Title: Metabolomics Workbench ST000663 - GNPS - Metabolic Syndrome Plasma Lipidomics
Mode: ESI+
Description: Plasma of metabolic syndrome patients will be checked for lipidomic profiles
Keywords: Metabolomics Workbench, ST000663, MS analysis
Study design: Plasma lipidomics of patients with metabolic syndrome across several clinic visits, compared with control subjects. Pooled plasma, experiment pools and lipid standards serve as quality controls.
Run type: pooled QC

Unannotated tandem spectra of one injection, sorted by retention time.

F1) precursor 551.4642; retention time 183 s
134.068 142
355.074 521
356.070 999
401.335 123
515.444 279
516.158 280
533.463 995
534.146 142
534.253 142
534.287 640

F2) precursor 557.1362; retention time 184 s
223.064 181
224.064 194
225.061 204
356.069 371
357.067 523
358.068 694
372.102 511
373.098 644
374.100 999
540.149 184

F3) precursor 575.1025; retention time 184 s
385.963 37
401.983 190
463.990 82
540.074 22
575.103 999

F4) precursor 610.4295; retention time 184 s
151.076 332
175.072 42
355.062 43
417.370 837
441.366 116
482.370 154
557.380 205
557.408 41
593.389 40
610.435 999

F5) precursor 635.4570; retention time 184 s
297.027 56
353.038 61
371.053 47
373.230 71
427.063 84
523.966 74
575.096 999
575.138 97
582.405 59
635.455 711

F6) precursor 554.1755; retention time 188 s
207.032 74
223.063 291
266.999 184
281.051 219
297.083 64
355.070 763
371.101 999
519.139 57
537.149 74
554.177 171

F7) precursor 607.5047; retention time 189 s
323.226 999
338.208 39
341.237 335
431.382 50
547.223 71
589.172 59
590.184 52
590.377 66
590.485 81
607.499 949

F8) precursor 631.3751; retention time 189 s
59.061 85
356.073 81
490.029 61
506.086 62
518.098 27
536.067 47
571.275 37
596.236 29
614.160 39
631.376 999

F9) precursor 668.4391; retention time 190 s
309.209 152
323.226 783
324.227 580
341.235 373
342.235 214
607.503 212
608.500 999
626.501 198
633.176 132
668.446 167

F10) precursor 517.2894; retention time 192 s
119.086 975
135.061 203
235.149 445
237.163 348
389.996 221
397.207 250
406.034 999
422.067 420
424.050 241
482.103 490

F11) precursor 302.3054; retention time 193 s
95.088 32
267.201 162
285.135 56
285.252 140
285.277 84
302.309 999

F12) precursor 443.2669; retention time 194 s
309.208 477
323.226 999
327.212 57
327.228 65
341.235 451
359.259 102
383.252 441
401.258 197
443.271 716
